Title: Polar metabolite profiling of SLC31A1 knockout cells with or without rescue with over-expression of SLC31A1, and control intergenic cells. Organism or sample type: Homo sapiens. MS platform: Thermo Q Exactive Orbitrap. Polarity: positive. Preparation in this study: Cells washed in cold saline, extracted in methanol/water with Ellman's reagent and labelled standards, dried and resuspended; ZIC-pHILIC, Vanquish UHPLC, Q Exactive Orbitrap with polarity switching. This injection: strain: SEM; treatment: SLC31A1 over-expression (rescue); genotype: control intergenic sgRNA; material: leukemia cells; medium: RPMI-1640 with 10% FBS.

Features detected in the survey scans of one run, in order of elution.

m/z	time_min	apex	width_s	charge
481.049	4.63	1.5e6	11	-
284.070	4.63	6.7e5	8	-
103.087	4.63	5.9e5	8	-
115.063	4.63	4.7e5	17	-
155.062	4.63	4.6e5	16	-
128.118	4.63	4.6e5	11	-
155.081	4.66	3.4e6	60	1
241.155	4.66	1.3e6	37	-
118.082	4.66	3.0e5	16	-
114.062	4.66	2.6e5	16	-
114.070	4.66	2.5e5	16	-
130.063	4.66	2.5e5	17	-
168.011	4.68	1.6e6	81	1
137.082	4.68	1.3e6	11	-
228.159	4.68	1.1e6	6	-
319.021	4.68	1.0e6	25	1
151.098	4.68	8.4e5	11	-
309.065	4.68	8.4e5	14	-
364.990	4.68	5.8e5	6	-
179.093	4.68	5.6e5	11	-
199.983	4.68	5.4e5	86	-
117.066	4.68	5.4e5	11	-
170.117	4.68	4.9e5	6	-
155.093	4.68	4.7e5	11	-
127.039	4.68	4.6e5	6	-
274.201	4.68	4.6e5	8	-
139.098	4.68	4.4e5	10	-
167.093	4.68	4.2e5	11	-
351.010	4.68	3.9e5	11	-
128.082	4.68	3.9e5	11	-
398.977	4.68	3.8e5	8	-
102.066	4.68	3.8e5	6	-
184.006	4.68	3.4e5	13	-
367.005	4.68	3.2e5	6	-
177.113	4.68	2.8e5	11	-
335.016	4.68	2.7e5	11	-
393.286	4.68	2.5e5	11	-
258.170	4.71	2.4e5	21	-
126.074	4.74	4.9e5	32	-
201.087	4.79	3.0e6	51	1
111.081	4.82	6.8e5	8	-
124.076	4.82	2.9e5	14	-
241.028	4.84	1.2e6	6	-
98.071	4.84	1.2e6	6	-
101.071	4.84	1.0e6	6	-
137.082	4.84	1.0e6	6	-
294.054	4.84	9.1e5	6	-
140.082	4.84	8.5e5	6	-
791.968	4.84	6.2e5	5	-
117.066	4.84	4.5e5	6	-
225.069	4.84	4.4e5	6	-
139.098	4.84	3.4e5	8	-
128.082	4.84	3.3e5	6	-
149.082	4.84	3.3e5	6	-
167.092	4.84	2.6e5	6	-
108.044	4.87	4.2e5	16	-
378.969	4.89	6.7e5	73	-
128.101	4.92	2.4e6	10	-
187.108	4.92	4.1e5	27	-
192.138	4.92	2.5e5	21	-
810.982	4.97	2.0e6	54	-
103.054	4.97	1.9e6	11	-
154.097	4.97	9.3e5	35	-
869.946	4.97	4.4e5	94	-
111.081	5.00	2.7e6	10	-
162.076	5.00	1.4e6	22	1
140.079	5.00	6.9e5	22	-
144.081	5.00	5.9e5	22	-
152.107	5.00	5.8e5	25	-
178.118	5.00	4.0e5	22	-
107.049	5.00	3.2e5	19	-
128.101	5.03	3.1e6	17	-
118.065	5.03	1.5e6	24	1
149.060	5.03	7.4e5	24	1
124.085	5.03	6.7e5	21	-
158.090	5.03	6.3e5	24	-
129.110	5.03	2.9e5	22	-
200.176	5.03	2.6e5	16	-
167.083	5.03	2.6e5	21	-
131.049	5.05	6.1e5	22	-
176.107	5.05	5.2e5	16	-
207.113	5.05	4.7e5	24	-
166.080	5.05	4.7e5	13	-
169.084	5.05	4.0e5	24	-
120.077	5.05	3.1e5	16	-
228.159	5.08	7.2e5	8	-
166.079	5.08	4.5e5	22	-
120.076	5.08	3.1e5	14	-
129.099	5.08	2.8e5	14	-
190.086	5.11	5.5e5	22	-
199.116	5.11	5.2e5	24	-
176.105	5.11	5.1e5	22	-
114.073	5.11	3.9e5	24	-
152.082	5.13	1.4e6	21	1
217.140	5.13	6.2e5	25	-
120.102	5.13	4.2e5	13	-
413.983	5.13	3.9e5	48	-
134.071	5.13	3.2e5	19	-
195.076	5.13	2.4e5	21	-
103.054	5.16	1.7e6	13	1
123.080	5.16	9.7e5	14	-
241.028	5.16	5.9e5	11	-
309.065	5.16	3.5e5	13	-
82.053	5.16	3.0e5	17	-
267.043	5.16	2.8e5	14	-
118.086	5.21	1.2e6	22	-
142.061	5.21	4.3e5	17	-
176.120	5.24	2.5e5	29	-
182.190	5.32	4.9e5	22	-
202.071	5.32	3.6e5	27	-
111.092	5.34	8.5e5	6	-
241.028	5.34	6.4e5	6	-
188.049	5.37	2.7e5	17	-
812.979	5.40	4.4e5	46	-
228.159	5.42	3.8e5	8	-
155.062	5.45	6.4e5	16	-
811.977	5.50	1.3e6	52	-
245.095	5.50	3.9e5	75	-
534.953	5.50	3.1e5	70	-
611.002	5.50	3.0e5	13	1
198.087	5.53	1.6e6	10	-
243.061	5.53	1.0e6	73	1
403.006	5.53	6.5e5	8	-
160.043	5.53	5.0e5	8	-
129.105	5.56	1.7e6	10	-
398.978	5.56	9.6e5	10	1
109.040	5.56	2.7e5	11	-
215.066	5.58	1.6e6	27	1
345.087	5.58	1.4e6	13	1
132.096	5.58	1.1e6	8	-
174.095	5.58	6.5e5	35	-
335.006	5.58	4.0e5	8	-
287.087	5.58	3.8e5	21	-
112.052	5.58	3.7e5	17	-
226.132	5.58	3.6e5	8	-
197.092	5.58	3.0e5	13	-
155.045	5.58	2.9e5	19	-
146.081	5.58	2.9e5	11	-
528.075	5.58	2.7e5	11	-
214.071	5.58	2.6e5	13	-
255.043	5.61	2.8e6	8	-
132.097	5.61	1.6e6	8	-
179.056	5.61	9.0e5	19	-
86.060	5.61	7.4e5	62	-
180.146	5.61	6.5e5	17	-
139.113	5.61	6.0e5	43	-
192.065	5.61	5.8e5	14	-
132.061	5.61	4.6e5	16	-
134.109	5.61	4.3e5	14	-
187.225	5.61	4.3e5	253	-
86.093	5.61	4.0e5	6	-
139.112	5.61	4.0e5	10	-
111.051	5.61	3.9e5	8	-
137.071	5.61	3.8e5	29	-
373.170	5.61	3.2e5	19	-
132.093	5.61	3.2e5	11	-
148.097	5.61	3.0e5	14	-
206.066	5.61	2.9e5	13	-
120.044	5.61	2.7e5	62	-
294.155	5.61	2.6e5	10	-
103.955	5.61	2.5e5	60	-
132.066	5.61	2.5e5	27	-
138.116	5.64	3.3e6	17	-
131.082	5.64	2.9e6	17	1
209.092	5.64	1.8e6	13	1
173.128	5.64	1.4e6	38	1
133.099	5.64	7.8e5	14	-
148.060	5.64	6.8e5	73	-
233.915	5.64	5.9e5	21	-
186.076	5.64	5.8e5	29	-
91.107	5.64	5.3e5	16	-
227.139	5.64	5.2e5	41	-
245.077	5.64	4.1e5	14	-
89.071	5.64	3.9e5	24	-
208.064	5.64	3.9e5	17	-
144.102	5.64	3.8e5	13	-
746.570	5.64	3.6e5	52	-
814.934	5.66	2.4e6	113	1
289.137	5.66	1.4e6	16	-
434.936	5.66	1.3e6	24	1
134.106	5.66	8.8e5	36	-
217.097	5.66	5.2e5	13	-
235.913	5.66	5.2e5	24	-
201.052	5.66	4.9e5	24	-
139.123	5.66	3.3e5	17	-
273.034	5.66	2.9e5	25	-
76.076	5.69	9.4e5	16	-
139.125	5.69	4.4e5	16	-
174.112	5.69	3.4e5	25	-
132.143	5.69	3.2e5	10	-
124.039	5.69	2.5e5	60	-
301.049	5.72	1.8e6	24	1
180.077	5.72	1.2e6	27	1
81.045	5.72	9.6e5	67	-
199.180	5.72	4.1e5	32	-
188.092	5.74	2.6e6	22	1
139.050	5.74	1.9e6	33	1
732.554	5.74	8.8e5	48	1
311.119	5.74	7.7e5	16	-
142.086	5.74	3.7e5	29	-
301.137	5.74	2.7e5	22	-
103.087	5.77	3.1e6	8	-
284.070	5.77	2.9e6	8	-
126.103	5.77	9.5e5	8	-
185.165	5.77	7.7e5	25	-
175.087	5.77	2.8e5	16	-
134.117	5.79	1.3e6	29	-
200.103	5.79	7.9e5	59	-
266.088	5.79	6.3e5	22	-
134.081	5.79	3.7e5	25	-
103.050	5.82	3.7e5	21	-
300.120	5.82	3.6e5	27	-
169.133	5.82	3.4e5	192	-
118.082	5.85	1.9e6	13	-
118.081	5.85	1.8e6	11	-
130.086	5.85	9.5e5	24	-
703.575	5.85	5.9e5	33	-
813.685	5.85	3.2e5	36	1
810.600	5.85	3.0e5	48	-
520.509	5.85	2.5e5	44	-
158.081	5.85	2.4e5	22	-
760.586	5.87	2.7e6	55	1
788.617	5.87	2.5e6	48	1
112.051	5.87	2.3e6	16	-
234.077	5.87	2.2e6	32	-
786.601	5.87	1.5e6	49	1
217.118	5.87	1.4e6	22	-
169.061	5.87	1.2e6	44	-
758.570	5.87	5.7e5	27	-
123.040	5.87	5.1e5	33	-
214.180	5.87	3.8e5	119	-
118.117	5.87	3.3e5	22	-
392.288	5.87	2.7e5	60	-
706.539	5.87	2.7e5	38	-
812.615	5.87	2.5e5	44	-
101.071	5.90	2.8e6	6	-
140.082	5.90	2.4e6	6	-
836.916	5.90	2.3e6	21	1
137.082	5.90	2.1e6	6	-
97.076	5.90	1.9e6	6	-
110.071	5.90	1.8e6	8	-
440.944	5.90	1.7e6	27	-
151.098	5.90	1.6e6	6	-
111.092	5.90	1.5e6	8	-
154.097	5.90	1.5e6	6	-
122.071	5.90	1.5e6	6	-
309.065	5.90	1.4e6	10	-
106.086	5.90	1.3e6	21	-
130.050	5.90	1.3e6	29	-
136.087	5.90	1.2e6	14	-
113.071	5.90	1.2e6	35	-
193.108	5.90	1.2e6	6	-
163.098	5.90	1.1e6	6	-
304.051	5.90	1.1e6	25	-
170.092	5.90	1.1e6	6	-
179.093	5.90	1.1e6	6	-
156.077	5.90	1.1e6	6	-
125.082	5.90	1.1e6	17	-
184.073	5.90	1.1e6	6	-
126.066	5.90	1.0e6	25	-
117.066	5.90	9.9e5	16	-
127.087	5.90	9.3e5	6	-
166.097	5.90	9.0e5	56	-
152.082	5.90	8.9e5	13	-
138.066	5.90	8.8e5	19	-
149.082	5.90	8.8e5	6	-
181.108	5.90	8.7e5	11	-
139.098	5.90	8.6e5	10	-
99.055	5.90	8.5e5	32	-
155.093	5.90	7.7e5	13	-
167.093	5.90	7.7e5	6	-
128.082	5.90	7.7e5	6	-
148.087	5.90	7.2e5	6	-
114.066	5.90	7.2e5	13	-
195.088	5.90	7.1e5	22	-
169.108	5.90	7.1e5	13	-
168.113	5.90	6.8e5	13	-
182.092	5.90	6.6e5	13	-
115.087	5.90	6.6e5	8	-
165.113	5.90	6.5e5	6	-
123.066	5.90	6.5e5	13	-
168.077	5.90	6.3e5	25	-
209.103	5.90	6.2e5	16	-
207.124	5.90	6.0e5	59	-
294.054	5.90	6.0e5	95	-
142.097	5.90	6.0e5	8	-
852.890	5.90	5.9e5	24	-
138.103	5.90	5.9e5	16	-
197.103	5.90	5.8e5	14	-
153.077	5.90	5.8e5	13	-
150.103	5.90	5.8e5	10	-
232.119	5.90	5.7e5	13	-
165.077	5.90	5.6e5	6	-
127.061	5.90	5.3e5	19	-
194.104	5.90	5.2e5	6	-
164.082	5.90	5.2e5	8	-
142.061	5.90	5.1e5	8	-
141.077	5.90	4.9e5	17	-
175.098	5.90	4.8e5	16	-
205.108	5.90	4.8e5	10	-
183.088	5.90	4.7e5	14	-
208.119	5.90	4.6e5	14	-
191.093	5.90	4.6e5	14	-
295.050	5.90	4.5e5	11	-
211.119	5.90	4.5e5	8	-
145.049	5.90	4.3e5	21	-
130.097	5.90	4.2e5	21	-
147.076	5.90	4.2e5	16	-
109.076	5.90	4.2e5	32	-
186.087	5.90	4.1e5	25	-
145.097	5.90	4.1e5	19	-
178.097	5.90	4.0e5	11	-
245.114	5.90	3.6e5	24	-
201.123	5.90	3.6e5	38	-
195.123	5.90	3.5e5	14	-
459.975	5.90	3.5e5	44	-
236.114	5.90	3.3e5	11	-
630.050	5.90	3.3e5	29	-
263.124	5.90	3.3e5	43	-
230.139	5.90	3.2e5	51	-
233.114	5.90	3.1e5	43	-
207.088	5.90	3.1e5	10	-
221.103	5.90	3.0e5	16	-
180.113	5.90	3.0e5	16	-
259.130	5.90	3.0e5	10	-
189.113	5.90	2.9e5	13	-
180.088	5.90	2.8e5	13	-
108.056	5.90	2.8e5	16	-
244.119	5.90	2.8e5	27	-
450.934	5.90	2.7e5	22	-
193.155	5.90	2.7e5	8	-
229.119	5.90	2.6e5	16	-
854.888	5.90	2.6e5	24	-
134.071	5.90	2.6e5	29	-
196.072	5.90	2.5e5	55	-
117.102	5.90	2.4e5	17	-
130.061	5.90	2.4e5	29	-
144.113	5.90	2.4e5	17	-
118.090	5.93	2.6e6	22	-
284.070	5.93	1.8e6	6	-
132.107	5.93	1.4e6	40	-
118.052	5.93	1.1e6	24	-
126.102	5.93	1.1e6	5	-
87.092	5.93	8.0e5	8	-
153.113	5.93	7.0e5	13	-
158.045	5.93	5.4e5	19	-
234.134	5.93	5.0e5	13	-
139.125	5.93	5.0e5	8	-
118.078	5.93	5.0e5	30	-
125.090	5.93	4.7e5	11	-
87.055	5.93	4.5e5	16	-
116.082	5.93	4.2e5	13	-
86.099	5.93	4.1e5	17	-
86.099	5.93	3.7e5	35	-
100.076	5.93	3.4e5	43	-
193.134	5.93	3.3e5	24	-
144.077	5.93	3.3e5	24	-
99.092	5.93	3.2e5	19	-
177.077	5.93	3.1e5	43	-
118.098	5.95	4.9e5	19	-
112.039	5.95	3.6e5	52	-
164.067	5.95	3.5e5	32	-
313.176	5.95	3.3e5	56	-
808.585	5.95	2.6e5	40	-
466.908	5.95	2.4e5	32	-
118.092	5.98	1.9e6	17	-
127.073	5.98	7.8e5	16	-
168.090	5.98	6.2e5	29	-
74.087	5.98	2.9e5	21	-
784.585	5.98	2.6e5	49	-
119.083	6.01	2.3e6	10	1
132.106	6.01	1.0e6	21	-
118.093	6.01	9.4e5	25	-
734.569	6.01	4.1e5	55	-
746.606	6.01	3.4e5	38	-
135.067	6.01	2.5e5	30	-
116.071	6.03	8.4e5	32	-
118.101	6.03	5.9e5	8	-
370.234	6.03	5.5e5	25	1
118.071	6.03	5.0e5	14	-
804.944	6.03	4.0e5	38	-
118.104	6.03	3.6e5	17	-
704.579	6.03	2.8e5	36	-
814.632	6.03	2.7e5	46	-
132.142	6.06	4.3e5	10	-
133.108	6.06	3.6e5	25	-
130.159	6.08	3.0e6	64	-
235.165	6.08	2.2e6	17	-
217.082	6.08	1.9e6	33	1
138.048	6.08	1.6e6	6	-
132.097	6.08	1.2e6	25	-
436.143	6.08	1.2e6	40	-
202.180	6.08	7.7e5	194	-
118.096	6.08	6.2e5	8	-
150.066	6.08	5.0e5	17	-
140.068	6.08	4.9e5	24	-
136.097	6.08	4.5e5	17	-
138.122	6.08	3.9e5	21	-
154.072	6.08	3.6e5	21	-
216.098	6.08	3.4e5	48	-
